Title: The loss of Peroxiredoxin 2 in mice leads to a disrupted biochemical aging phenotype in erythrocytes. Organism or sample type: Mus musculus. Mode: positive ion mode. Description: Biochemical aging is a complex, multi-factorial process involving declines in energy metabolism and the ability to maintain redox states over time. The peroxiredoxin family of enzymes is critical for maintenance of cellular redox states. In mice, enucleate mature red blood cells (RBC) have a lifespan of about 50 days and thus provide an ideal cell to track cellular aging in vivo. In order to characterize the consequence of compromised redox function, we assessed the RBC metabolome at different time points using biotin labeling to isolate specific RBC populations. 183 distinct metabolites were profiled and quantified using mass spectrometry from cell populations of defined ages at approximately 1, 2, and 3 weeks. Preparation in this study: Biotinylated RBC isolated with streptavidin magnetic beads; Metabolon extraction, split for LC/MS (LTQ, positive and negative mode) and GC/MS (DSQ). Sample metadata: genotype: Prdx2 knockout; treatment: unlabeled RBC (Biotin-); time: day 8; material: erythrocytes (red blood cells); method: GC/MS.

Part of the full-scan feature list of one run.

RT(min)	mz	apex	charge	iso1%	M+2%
15.78	355.5	6.2e4	-	-	-
15.78	248.9	1.0e5	-	-	-
15.78	222.1	6.7e4	-	-	-
15.78	266.2	6.6e4	-	-	-
15.78	194.4	6.4e4	-	-	-
15.79	103.0	7.3e4	-	-	-
15.79	115.1	7.2e4	-	-	-
15.79	135.2	7.1e4	-	-	-
15.80	59.1	8.5e4	-	-	-
15.80	326.6	1.1e5	-	-	-
15.80	189.8	6.5e4	-	-	-
15.81	325.0	1.9e5	-	-	-
15.82	177.0	1.0e5	-	-	-
15.82	279.4	6.2e4	-	-	-
15.82	431.2	8.8e4	-	-	-
15.82	129.1	7.3e4	-	-	-
15.83	249.1	9.2e4	-	-	-
15.83	354.7	8.3e4	-	-	-
15.83	284.3	6.9e4	-	-	-
15.84	163.0	9.5e4	1	19	-
15.84	204.3	8.1e4	-	-	-
15.84	265.1	1.3e5	-	-	-
15.84	119.1	1.0e5	-	-	-
15.85	326.0	9.5e4	-	-	-
15.85	129.3	9.2e4	-	-	-
15.85	145.3	7.0e4	-	-	-
15.85	116.0	6.2e4	-	-	-
15.85	342.9	1.0e5	-	-	-
15.85	193.9	6.6e4	-	-	-
15.86	135.1	8.7e4	-	-	-
15.86	325.4	8.0e4	-	-	-
15.86	133.2	1.3e5	-	-	-
15.87	313.3	7.4e4	-	-	-
15.87	265.1	1.4e5	-	-	-
15.87	132.4	9.7e4	-	-	-
15.87	129.0	8.0e4	-	-	-
15.87	315.1	7.0e4	-	-	-
15.87	55.2	6.1e4	-	-	-
15.88	146.7	2.8e5	-	-	-
15.88	205.3	1.4e5	-	-	-
15.89	268.1	1.2e5	-	-	-
15.90	251.0	7.4e4	-	-	-
15.90	72.3	2.0e5	-	-	-
15.90	279.9	1.2e5	-	-	-
15.90	269.2	7.3e4	1	31	-
15.90	190.3	6.3e4	-	-	-
15.90	118.3	6.4e4	-	-	-
15.91	206.0	1.7e5	-	-	-
15.91	266.2	7.3e4	-	-	-
15.91	77.0	6.9e4	-	-	-
15.91	178.9	6.5e4	-	-	-
15.91	431.1	6.9e4	-	-	-
15.92	430.0	9.3e4	-	-	-
15.92	310.5	8.2e4	-	-	-
15.92	69.2	6.8e4	-	-	-
15.92	222.3	6.1e4	-	-	-
15.92	251.0	6.7e4	-	-	-
15.93	280.6	2.6e5	-	-	-
15.93	401.1	7.7e4	-	-	-
15.93	105.0	7.3e4	-	-	-
15.93	367.2	6.4e4	-	-	-
15.93	328.1	6.2e4	-	-	-
15.94	131.1	7.4e4	-	-	-
15.94	95.7	1.5e5	-	-	-
15.94	415.1	9.1e4	-	-	-
15.94	57.2	6.4e4	-	-	-
15.95	146.4	7.1e4	-	-	-
15.95	132.2	8.3e4	-	-	-
15.95	249.1	8.0e4	-	-	-
15.96	340.3	1.3e5	-	-	-
15.96	97.5	7.4e4	-	-	-
15.96	194.0	7.0e4	-	-	-
15.96	280.6	2.5e5	-	-	-
15.96	177.1	1.2e5	-	-	-
15.97	279.9	9.9e4	-	-	-
15.97	78.1	8.6e4	-	-	-
15.97	96.9	7.4e4	-	-	-
15.98	297.2	7.4e4	-	-	-
15.98	309.4	7.0e4	-	-	-
15.99	96.1	2.4e5	-	-	-
15.99	328.0	1.1e5	1	25	27
15.99	206.2	3.2e5	-	-	-
15.99	135.1	7.7e4	-	-	-
15.99	279.3	7.3e4	-	-	-
15.99	251.3	6.2e4	-	-	-
16.00	77.1	6.4e4	-	-	-
16.00	146.1	1.1e5	-	-	-
16.01	205.2	1.1e5	-	-	-
16.01	55.1	6.3e4	-	-	-
16.01	119.1	8.7e4	-	-	-
16.02	354.7	1.1e5	-	-	-
16.02	59.1	7.2e4	-	-	-
16.04	148.1	1.3e5	-	-	-
16.04	72.2	1.3e5	-	-	-
16.04	97.2	6.6e4	-	-	-
16.05	266.2	6.1e4	-	-	-
16.05	204.2	1.0e5	-	-	-
16.05	117.0	7.4e4	-	-	-
16.05	146.6	1.6e5	-	-	-
16.05	251.2	8.5e4	-	-	-
16.05	149.2	7.8e4	-	-	-
16.06	343.3	1.2e5	1	21	17
16.06	265.4	9.4e4	-	-	-
16.06	204.8	9.2e4	-	-	-
16.07	134.6	7.1e4	-	-	-
16.07	131.3	6.1e4	-	-	-
16.07	221.2	2.1e5	1	25	25
16.07	280.4	1.2e5	-	-	-
16.07	326.9	1.1e5	-	-	-
16.07	284.2	6.6e4	-	-	-
16.07	115.1	6.4e4	-	-	-
16.07	295.1	7.2e4	1	28	-
16.08	356.1	7.9e4	-	-	-
16.08	340.3	1.1e5	-	-	-
16.08	354.5	1.0e5	-	-	-
16.08	194.3	6.2e4	-	-	-
16.09	415.1	9.9e4	-	-	-
16.09	325.9	8.9e4	-	-	-
16.09	55.1	6.8e4	-	-	-
16.09	205.2	1.4e5	-	-	-
16.09	326.4	1.2e5	-	-	-
16.09	324.7	8.9e4	-	-	-
16.09	251.1	6.8e4	-	-	-
16.10	343.0	1.3e5	-	-	-
16.10	265.1	1.2e5	-	-	-
16.10	77.0	8.8e4	-	-	-
16.11	96.8	9.1e4	-	-	-
16.11	280.2	8.6e4	-	-	-
16.11	71.7	8.1e4	-	-	-
16.11	190.6	1.3e5	-	-	-
16.12	72.4	2.4e5	-	-	-
16.12	429.1	1.7e5	-	-	-
16.12	95.6	1.1e5	-	-	-
16.12	430.2	1.0e5	-	-	-
16.12	210.1	9.3e4	-	-	-
16.12	190.2	6.3e4	-	-	-
16.12	269.0	6.3e4	-	-	-
16.12	325.0	1.8e5	-	-	-
16.13	132.3	7.0e4	-	-	-
16.13	266.2	6.4e4	-	-	-
16.13	429.3	1.4e5	-	-	-
16.13	340.2	1.1e5	-	-	-
16.14	163.1	7.2e4	-	-	-
16.14	72.3	1.4e5	-	-	-
16.14	204.4	6.9e4	-	-	-
16.15	145.3	7.8e4	-	-	-
16.15	205.3	1.6e5	-	-	-
16.15	249.1	1.1e5	-	-	-
16.15	295.3	7.1e4	-	-	-
16.15	131.0	6.5e4	-	-	-
16.15	177.1	9.2e4	-	-	-
16.15	149.1	7.5e4	-	-	-
16.16	146.5	1.3e5	-	-	-
16.16	96.8	7.8e4	-	-	-
16.16	264.8	7.0e4	-	-	-
16.16	117.2	6.2e4	-	-	-
16.16	326.0	7.6e4	-	-	-
16.17	328.1	9.8e4	-	-	-
16.17	431.1	7.1e4	-	-	-
16.17	269.1	6.2e4	-	-	-
16.17	356.6	7.0e4	-	-	-
16.18	206.1	2.9e5	-	-	-
16.18	133.0	2.2e5	-	-	-
16.18	325.1	2.1e5	-	-	-
16.18	117.1	7.2e4	-	-	-
16.18	222.3	7.0e4	-	-	-
16.19	267.1	1.7e5	-	-	-
16.19	72.0	1.3e5	-	-	-
16.20	95.4	1.1e5	-	-	-
16.20	134.1	6.7e4	-	-	-
16.20	251.1	6.7e4	-	-	-
16.20	356.2	7.3e4	-	-	-
16.21	220.6	7.0e4	-	-	-
16.22	268.1	6.4e4	-	-	-
16.22	146.4	8.9e4	-	-	-
16.22	131.9	6.1e4	-	-	-
16.22	163.2	6.1e4	-	-	-
16.22	340.1	6.1e4	-	-	-
16.23	72.3	1.6e5	-	-	-
16.24	192.1	1.1e5	-	-	-
16.24	279.3	6.7e4	-	-	-
16.24	295.2	6.6e4	-	-	-
16.24	55.1	6.1e4	-	-	-
16.25	135.2	7.0e4	-	-	-
16.25	298.8	6.2e4	-	-	-
16.25	428.8	1.1e5	-	-	-
16.25	249.1	9.2e4	-	-	-
16.25	265.8	9.0e4	-	-	-
16.26	190.3	1.2e5	-	-	-
16.26	222.2	7.3e4	-	-	-
16.27	325.1	1.5e5	-	-	-
16.27	149.1	9.0e4	-	-	-
16.27	416.1	6.1e4	-	-	-
16.28	280.7	2.0e5	-	-	-
16.28	177.1	1.2e5	-	-	-
16.28	253.1	7.5e4	-	-	-
16.29	340.6	1.6e5	-	-	-
16.29	284.0	7.9e4	-	-	-
16.29	264.3	6.9e4	-	-	-
16.30	205.1	1.4e5	-	-	-
